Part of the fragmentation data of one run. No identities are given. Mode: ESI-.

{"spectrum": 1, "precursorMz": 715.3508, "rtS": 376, "mz_values": [119.0326,153.0951,200.0503,241.1681,351.0128,406.2302,406.2585,450.2899,460.0657,494.2437,571.1318,577.2565,577.2767,578.2832,605.3822,607.2852,608.2725,671.3222,671.3514,685.3275,685.3679,715.3455], "intensity_values": [36,18,18,18,18,18,18,18,18,18,36,36,73,18,18,91,18,55,18,18,18,1000]}

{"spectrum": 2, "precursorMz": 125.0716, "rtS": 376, "mz_values": [78.9591], "intensity_values": [1000]}

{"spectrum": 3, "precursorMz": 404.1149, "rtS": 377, "mz_values": [59.0117,61.9897,68.0521,74.0244,96.0456,100.0399,107.0624,110.0489,111.0580,112.0390,113.0705,116.0362,123.0549,125.0707,139.0512,151.0505,157.0619,169.0619,177.0355,183.0326,183.0745,374.1647], "intensity_values": [50,386,50,818,50,50,50,150,75,50,100,50,75,576,1000,160,515,75,50,125,100,50]}

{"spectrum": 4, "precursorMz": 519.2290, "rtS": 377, "mz_values": [100.0371,114.0558,119.0372,139.0479,177.0336,183.0479,183.0707,185.0208,210.1148,225.0314,254.1539,269.0130,270.0280,271.0079,271.0264,298.1385,326.9720,431.2370,475.2770,519.2237], "intensity_values": [250,750,500,250,250,250,500,250,250,500,250,250,250,250,250,1000,250,250,250,1000]}

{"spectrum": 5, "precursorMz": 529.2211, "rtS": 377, "mz_values": [100.0399,119.0326,179.0529,181.0950,187.0465,187.0965,187.1080,195.0322,205.0517,207.0849,220.0802,227.0298,264.1333,269.0176,277.0789,298.1409,349.0910,367.1043,455.2801,485.2849,494.2281,511.2564], "intensity_values": [1000,500,500,250,250,250,500,250,1000,500,250,250,750,500,750,500,500,500,500,1000,750,500]}

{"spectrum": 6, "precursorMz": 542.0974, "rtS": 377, "mz_values": [183.0345,187.0388,205.0477,240.9892,241.0132,242.0702,242.0876,251.0052,261.0503,264.1310,269.0176,284.9958,291.0002,338.1102,367.0882,485.2694,494.2187,498.2440,512.2227,529.1418,529.1741,529.3131], "intensity_values": [250,250,250,250,500,250,250,250,250,250,250,1000,250,250,250,250,250,250,250,250,500,250]}

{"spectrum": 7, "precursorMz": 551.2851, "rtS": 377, "mz_values": [130.0601,143.0378,160.0840,203.0425,226.1161,269.0199,284.9935,294.0258,419.2385,463.2267,477.2334,507.1408,507.2420,508.2552,533.2418,533.2709,542.0876,542.2578,551.2833], "intensity_values": [110,110,110,110,110,439,110,110,110,110,110,110,1000,110,110,110,110,110,219]}

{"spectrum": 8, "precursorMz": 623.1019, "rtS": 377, "mz_values": [181.0458,191.0359,225.0272,242.0702,257.1352,268.1794,269.0176,331.0934,353.0718,491.2027,507.2515,533.1119,551.2206,551.2866,559.1168,563.0476,571.1218,577.0944,579.2466,579.2805,589.1057,623.1111], "intensity_values": [47,47,47,47,47,47,187,93,47,47,93,47,47,47,140,47,47,140,93,93,140,1000]}

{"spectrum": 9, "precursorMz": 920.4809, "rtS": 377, "mz_values": [225.0229,269.0061,269.0314,331.0883,507.2642,589.1158,623.0795,623.1181,876.4003,920.4857], "intensity_values": [43,43,87,43,43,87,87,87,43,1000]}

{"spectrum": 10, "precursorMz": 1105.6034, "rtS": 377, "mz_values": [623.0830,849.0502,920.4558,920.4814,920.5155,920.5538,1046.0436,1075.5938,1105.5974], "intensity_values": [31,31,92,153,61,31,31,61,1000]}

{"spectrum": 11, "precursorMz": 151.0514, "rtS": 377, "mz_values": [41.9989], "intensity_values": [1000]}

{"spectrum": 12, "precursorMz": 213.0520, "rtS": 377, "mz_values": [40.0132,41.9980,68.0521,72.0097,74.0244,78.9554,110.0533,123.0549,125.0597,125.0691,152.9907], "intensity_values": [500,1000,1000,500,500,1000,1000,500,500,500,500]}

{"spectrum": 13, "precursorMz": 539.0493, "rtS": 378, "mz_values": [113.0645,114.0588,119.0325,134.0418,151.0538,153.0672,169.0600,171.0793,179.0528,183.0401,185.0207,195.0360,225.0355,247.0405,269.0197,291.0000,331.0958,369.1180,449.0740,461.0576,495.0497,495.0685], "intensity_values": [77,232,77,77,232,232,309,154,154,309,154,232,386,232,1000,154,154,232,232,154,232,309]}

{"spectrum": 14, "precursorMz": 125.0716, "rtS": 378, "mz_values": [41.9980], "intensity_values": [1000]}

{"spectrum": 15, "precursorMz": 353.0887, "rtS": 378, "mz_values": [59.0149,73.0412,85.0064,88.0386,95.9712,115.9090,117.0145,131.0764,137.0387,145.0648,153.0012,172.1120,173.0977,179.0509,187.0464,188.9402,202.0405,205.0516,245.0128,309.0895,335.0836,353.0848], "intensity_values": [147,147,147,294,147,147,147,147,147,294,147,294,294,294,294,294,294,294,294,294,294,1000]}

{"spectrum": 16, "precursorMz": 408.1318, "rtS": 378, "mz_values": [179.0547,187.0406,205.0516,247.0670,307.0819,349.0934,367.1095,368.1117], "intensity_values": [31,104,158,31,105,25,1000,43]}

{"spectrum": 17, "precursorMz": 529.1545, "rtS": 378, "mz_values": [88.0373,101.0162,119.0279,142.0596,160.0626,179.0566,187.0406,187.1175,205.0516,226.1329,264.1355,277.0764,349.0934,367.0799,367.1068,408.1439,415.2143,415.2315,454.2341,485.2723,494.2216,529.1577], "intensity_values": [86,86,86,86,86,86,86,171,343,86,171,171,257,171,800,171,171,171,428,933,171,1000]}

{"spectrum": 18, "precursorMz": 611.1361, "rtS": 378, "mz_values": [113.0197,134.0450,187.1079,211.0078,257.1621,264.1309,269.0220,282.0713,328.0450,344.0345,362.0414,367.0853,386.0536,476.0766,485.2444,485.2908,485.2970,529.0413,529.0834,529.1512,529.3064,611.1276], "intensity_values": [37,146,37,146,37,37,110,37,110,37,110,37,37,146,37,110,37,37,37,73,73,1000]}

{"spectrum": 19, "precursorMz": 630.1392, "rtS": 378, "mz_values": [143.0461,175.0201,209.0000,224.1048,258.0936,269.0197,298.1529,330.1249,331.0907,342.1501,364.1165,376.1294,408.0985,410.1249,420.1191,450.1317,454.1143,552.1511,600.2863,611.1415,623.0897,630.1314], "intensity_values": [175,87,131,253,87,175,218,87,87,324,87,1000,131,277,175,131,319,977,131,131,131,250]}

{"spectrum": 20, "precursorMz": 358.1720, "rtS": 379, "mz_values": [41.9989,71.0127,85.0259,87.0106,87.0565,88.0426,97.0299,99.0067,101.0232,114.0933,116.0694,117.0190,127.0458,127.0538,128.0313,145.0953,161.0454,165.1024,179.0584,183.1086,257.0787,272.0937], "intensity_values": [59,39,39,246,39,98,39,39,39,39,822,59,59,98,276,98,473,79,1000,59,98,125]}

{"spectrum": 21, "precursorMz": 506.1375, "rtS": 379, "mz_values": [59.0127,61.9897,74.0232,89.0249,100.0427,101.0261,113.0212,113.0690,113.0809,119.0325,139.0577,157.0636,158.0689,161.0472,164.0371,201.0889,256.1334,358.1245,378.1596,422.1577,422.1837,488.2732], "intensity_values": [29,796,29,58,145,87,58,58,58,116,58,1000,58,116,116,116,87,58,188,58,58,58]}

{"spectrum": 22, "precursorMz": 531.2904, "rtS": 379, "mz_values": [61.9908,86.0226,87.0067,144.0731,154.0632,155.1219,157.0636,174.0919,251.1542,439.2807,444.2542,457.2728,471.2570,471.2753,483.2654,484.2513,487.2460,487.2863,501.2750,513.2723,514.2597,531.2866], "intensity_values": [14,14,14,29,29,29,29,72,29,43,72,43,29,29,29,29,29,29,329,43,58,1000]}

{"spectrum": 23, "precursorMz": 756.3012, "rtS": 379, "mz_values": [141.0165,144.0765,174.0215,174.0808,220.0675,220.0863,296.1086,297.0838,314.1122,314.1396,444.2542,501.2782,513.2596,531.3028,535.2030,536.2242,712.4016,712.4241,726.3193,726.3571,753.9140,756.2963], "intensity_values": [5,5,16,5,5,5,5,5,27,5,11,21,11,46,264,21,21,11,11,11,11,1000]}

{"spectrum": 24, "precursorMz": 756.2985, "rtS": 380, "mz_values": [179.0603,187.0387,205.0515,314.1221,349.0934,367.1014,368.1117,535.2063], "intensity_values": [23,139,64,29,23,1000,29,187]}

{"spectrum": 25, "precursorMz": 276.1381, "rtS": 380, "mz_values": [41.9989,42.0353,46.9956,56.0522,78.9567,87.0094,95.9713,96.9691,97.0757,100.0020,114.0543,124.0014,126.0217,128.0330,148.0434,156.1159,170.1288,179.0360,184.1407,228.1258,232.1503,276.1371], "intensity_values": [159,40,1000,79,40,40,40,40,40,79,79,79,40,119,159,79,640,79,505,119,79,119]}

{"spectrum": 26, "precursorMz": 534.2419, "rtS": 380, "mz_values": [134.0435,173.0868,173.0997,196.0697,209.0957,251.1544,253.0776,270.1111,287.1348,287.1539,295.1352,297.1083,313.1519,314.1224,353.1511,370.1691,371.1701,400.1782,414.1931,433.1943,472.2126,490.2160], "intensity_values": [313,46,62,46,62,46,199,243,182,46,46,46,106,62,62,1000,46,46,836,77,77,554]}

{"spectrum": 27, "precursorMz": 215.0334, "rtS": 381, "mz_values": [78.9604,79.9612,140.0089,141.0150,152.9943,153.9971], "intensity_values": [1000,29,36,73,29,29]}

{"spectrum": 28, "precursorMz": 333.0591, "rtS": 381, "mz_values": [78.9579,93.0454,96.9678,127.0554,137.0355,152.9926,154.0598,156.0650,171.0041,179.0511,213.0191,255.0261,255.0396,273.0381,273.1240], "intensity_values": [703,22,145,22,29,107,124,29,1000,22,29,36,29,38,29]}

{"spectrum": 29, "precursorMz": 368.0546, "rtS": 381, "mz_values": [43.0204,71.0140,78.9567,87.0120,114.0573,126.0249,134.0467,140.0156,143.0462,145.1005,152.9943,154.0651,158.0479,161.0473,171.0078,180.0565,187.0369,188.0472,192.0355,205.0497,206.0550,350.0973], "intensity_values": [83,83,207,83,820,125,166,83,207,83,125,166,166,125,1000,125,411,633,696,416,295,347]}

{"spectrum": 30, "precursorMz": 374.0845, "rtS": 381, "mz_values": [78.9604,86.0278,96.9664,107.0159,152.9961,171.0060,368.1066,374.0832], "intensity_values": [184,28,46,28,1000,58,149,99]}

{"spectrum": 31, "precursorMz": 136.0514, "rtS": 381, "mz_values": [76.0080], "intensity_values": [1000]}

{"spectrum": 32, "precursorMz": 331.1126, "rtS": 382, "mz_values": [78.9578,93.0453,110.0724,136.0534,137.0336,140.0137,152.9976,154.0597,171.0058], "intensity_values": [1000,28,21,20,97,188,85,891,62]}

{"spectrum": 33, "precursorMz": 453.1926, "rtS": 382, "mz_values": [78.9566,134.0433,140.0087,152.9889,153.0637,154.0579,161.0400,179.0565,182.0149,214.0496,215.0540,216.0483,228.1276,276.1415,294.0640,368.1142], "intensity_values": [250,250,250,250,250,750,500,500,250,1000,500,1000,250,750,250,500]}

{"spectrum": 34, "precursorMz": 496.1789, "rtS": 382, "mz_values": [93.0480,137.0353,154.0614,155.0641,179.0527], "intensity_values": [41,32,1000,24,32]}

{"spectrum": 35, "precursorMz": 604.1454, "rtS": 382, "mz_values": [137.0336,154.0597,179.0508,214.0434,242.0764,275.9850,328.1262,351.0229,366.0950,367.0312,367.1012,368.1007,368.1196,424.0796,449.0112,496.2100,560.2598,574.2921,574.3090], "intensity_values": [23,356,23,46,23,23,23,23,23,23,1000,46,23,23,46,23,46,23,23]}

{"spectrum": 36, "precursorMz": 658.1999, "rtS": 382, "mz_values": [140.0137,152.9941,214.0455,215.0519,367.1120,374.0148,374.0746,611.1133,611.1342,611.1411], "intensity_values": [31,20,1000,20,20,20,20,41,20,41]}

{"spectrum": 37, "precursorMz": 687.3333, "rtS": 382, "mz_values": [214.0496,418.1943,451.0799,507.2636,611.1099,611.1342,611.1550,613.3036,613.3245,628.0552,643.2565,643.2886,643.3456,669.3279,669.3860,687.3256], "intensity_values": [972,38,322,38,38,77,77,38,38,38,38,115,77,38,38,1000]}

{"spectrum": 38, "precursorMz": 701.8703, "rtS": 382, "mz_values": [130.0872,214.0475,214.0558,215.0499,284.1564,451.0799,585.3085,585.3356,586.2879,586.3151,586.3389,587.2988,641.0596,657.3348,658.2970,658.3259,679.8458,680.3478,686.8283,686.8541,687.3329,687.3771], "intensity_values": [221,332,110,110,110,332,332,221,332,442,332,442,221,221,221,221,332,221,221,332,1000,221]}

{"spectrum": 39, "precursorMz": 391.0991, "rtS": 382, "mz_values": [78.9628,93.0453,93.0507,137.0386,140.0087,152.9959,154.0597,187.0405,205.0535,214.0496,367.1039], "intensity_values": [66,26,28,58,280,137,726,37,25,1000,265]}

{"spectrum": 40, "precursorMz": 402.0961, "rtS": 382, "mz_values": [59.0116,71.0139,75.0056,78.9591,88.0386,96.9676,109.9309,110.0724,128.0280,136.0469,137.0336,140.0087,147.0277,152.9976,154.0614,155.0624,161.0471,165.0391,214.0455,225.1028,367.0985,402.0970], "intensity_values": [33,67,33,255,67,33,33,33,33,33,67,406,33,134,829,33,33,224,1000,100,309,134]}

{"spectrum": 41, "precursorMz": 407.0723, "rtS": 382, "mz_values": [42.0007,59.0094,78.9578,98.0582,98.0638,113.0301,119.0309,128.0328,129.0364,136.0452,137.0287,140.0104,142.0512,143.0427,154.0579,165.0301,165.0445,170.0406,170.9984,214.0455,306.0730,347.0641], "intensity_values": [40,40,120,80,40,40,40,40,40,40,40,120,40,40,319,40,80,40,40,1000,40,80]}

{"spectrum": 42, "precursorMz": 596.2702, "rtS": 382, "mz_values": [89.0222,119.0324,134.0384,154.0597,169.1330,213.1214,214.0475,244.1578,315.1713,349.0906,354.9406,359.1862,365.0472,381.0943,381.1108,381.1273,382.1100,424.0738,492.1774,552.1970,578.2252,596.2613], "intensity_values": [43,85,43,43,43,43,591,43,43,43,43,43,43,85,85,43,43,43,43,43,43,1000]}

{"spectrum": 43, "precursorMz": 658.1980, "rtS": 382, "mz_values": [140.0087,214.0455,596.2613,658.2069], "intensity_values": [20,1000,41,20]}

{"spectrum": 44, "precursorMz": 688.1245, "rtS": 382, "mz_values": [140.0104,214.0475,451.0829,452.0802,473.2660,658.3151,688.1288], "intensity_values": [20,1000,957,25,20,20,84]}

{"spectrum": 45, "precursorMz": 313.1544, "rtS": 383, "mz_values": [41.9953,71.0140,74.0232,78.9592,82.0288,88.0387,91.0208,114.0574,116.0695,127.0476,128.0330,129.1037,130.0954,153.0691,165.1062,181.0648,181.0969,183.1164,198.1173,201.1290,206.0974,224.1008], "intensity_values": [29,29,29,87,58,291,58,58,1000,87,116,563,58,58,58,58,87,87,87,58,58,116]}

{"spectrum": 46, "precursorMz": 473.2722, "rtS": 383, "mz_values": [140.0123,152.9926,201.1350,214.0479,231.1430,443.2541,455.2593,473.2667], "intensity_values": [85,55,48,1000,21,120,31,197]}

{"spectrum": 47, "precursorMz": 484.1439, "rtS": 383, "mz_values": [140.0139,152.9961,214.0458,225.0273,269.0200,443.2660,473.2698], "intensity_values": [42,81,1000,26,137,26,58]}

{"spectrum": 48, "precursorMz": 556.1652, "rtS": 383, "mz_values": [140.0139,214.0479,215.0502], "intensity_values": [27,1000,21]}

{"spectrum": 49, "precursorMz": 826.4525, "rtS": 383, "mz_values": [214.0499,451.0865,452.0988,473.2667,556.3594,688.1041,688.1262,688.3253,781.4426,782.4523], "intensity_values": [1000,977,85,34,34,85,68,34,34,614]}

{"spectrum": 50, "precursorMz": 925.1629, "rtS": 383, "mz_values": [214.0499,451.0865,452.0809,688.1335,826.4911,925.1643], "intensity_values": [84,629,25,126,34,1000]}

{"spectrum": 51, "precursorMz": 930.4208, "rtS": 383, "mz_values": [214.0479,215.0522,449.6582,451.0806,452.0719,452.0958,688.0930,688.1225,782.4091,782.4484,826.4668,826.5032,864.1102,912.3997,912.4251,913.4101,925.0959,925.1429,925.1985,926.1262,926.1604,926.1860], "intensity_values": [190,22,44,1000,22,44,65,109,22,22,65,44,22,44,44,44,64,541,138,44,65,44]}

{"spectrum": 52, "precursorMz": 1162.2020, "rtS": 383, "mz_values": [214.0520,451.0776,688.0709,688.1151,925.1686,926.1604,926.2117,930.4116,1158.5068,1162.1973], "intensity_values": [20,58,8,43,95,12,8,12,8,1000]}

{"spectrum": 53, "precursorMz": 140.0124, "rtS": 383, "mz_values": [78.9604], "intensity_values": [1000]}

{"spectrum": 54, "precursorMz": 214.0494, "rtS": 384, "mz_values": [78.9604,140.0139,152.9961], "intensity_values": [1000,112,32]}

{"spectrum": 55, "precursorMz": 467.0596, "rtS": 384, "mz_values": [78.9592,140.0106,152.9961,214.0499], "intensity_values": [21,87,46,1000]}

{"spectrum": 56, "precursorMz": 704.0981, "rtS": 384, "mz_values": [140.0123,152.9961,214.0499,451.0925,452.0839,467.0392,467.0756], "intensity_values": [76,21,1000,602,32,21,21]}

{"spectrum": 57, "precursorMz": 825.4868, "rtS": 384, "mz_values": [214.0479,451.0836,588.1002,704.3095,781.4700,782.4681,825.4814], "intensity_values": [78,61,14,14,532,42,1000]}

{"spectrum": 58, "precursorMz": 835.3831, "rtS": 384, "mz_values": [214.0458,430.2136,451.0686,451.0865,472.0081,518.2446,704.3207,731.2855,781.3876,781.4739,782.4523,782.4799,818.3874,822.8635,825.3725,825.4814,825.5138,826.4547,826.4749,826.5032,832.7399,835.3736], "intensity_values": [22,11,22,22,11,11,11,11,11,73,11,11,11,11,11,235,144,33,11,22,22,1000]}

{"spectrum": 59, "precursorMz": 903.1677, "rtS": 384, "mz_values": [214.0520,451.0776,451.0955,452.0779,473.0497,627.0494,666.1082,666.1300,688.1188,689.1033,689.1328,781.4465,781.4779,825.4694,826.5032,835.3452,835.3777,836.3568,842.0555,842.1207,843.0956,903.1662], "intensity_values": [21,21,21,10,21,31,31,21,469,52,42,31,21,76,21,41,83,31,21,21,21,1000]}

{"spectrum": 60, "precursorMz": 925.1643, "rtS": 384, "mz_values": [214.0520,451.0865,452.0928,688.1299,903.1451,925.1600], "intensity_values": [67,466,14,113,11,1000]}

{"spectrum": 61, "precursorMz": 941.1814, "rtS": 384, "mz_values": [214.0499,451.0806,452.0928,467.0604,688.1262,689.1218,704.0970,925.1643,926.1561,938.1898], "intensity_values": [267,1000,38,52,459,23,38,261,38,23]}

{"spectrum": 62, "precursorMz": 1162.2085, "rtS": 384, "mz_values": [214.0499,451.0865,467.0452,688.1299,925.1643,926.1604,941.0885,941.1144,941.1489,941.5024,1040.0764,1101.1125,1102.1385,1158.5068,1158.5739,1158.6025,1162.1924], "intensity_values": [22,46,5,82,89,8,8,11,13,5,8,5,5,8,8,5,1000]}

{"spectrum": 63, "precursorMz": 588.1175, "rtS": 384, "mz_values": [111.0223,128.0312,133.0139,150.0434,192.9866,210.9994,214.0495,241.1198,305.0143,323.0250,324.0435,344.0341,344.0706,345.0252,351.1413,362.0492,373.1673,437.0538,476.0793,545.0943,545.1205,588.1094], "intensity_values": [11,11,14,291,14,60,64,11,11,35,11,301,11,11,18,18,31,99,48,19,14,1000]}

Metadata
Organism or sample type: Homo sapiens
MS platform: ABI Sciex 6600 TripleTOF
Material: Cultured cells
Strain: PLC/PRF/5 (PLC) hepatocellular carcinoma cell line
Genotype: wild type
Sample: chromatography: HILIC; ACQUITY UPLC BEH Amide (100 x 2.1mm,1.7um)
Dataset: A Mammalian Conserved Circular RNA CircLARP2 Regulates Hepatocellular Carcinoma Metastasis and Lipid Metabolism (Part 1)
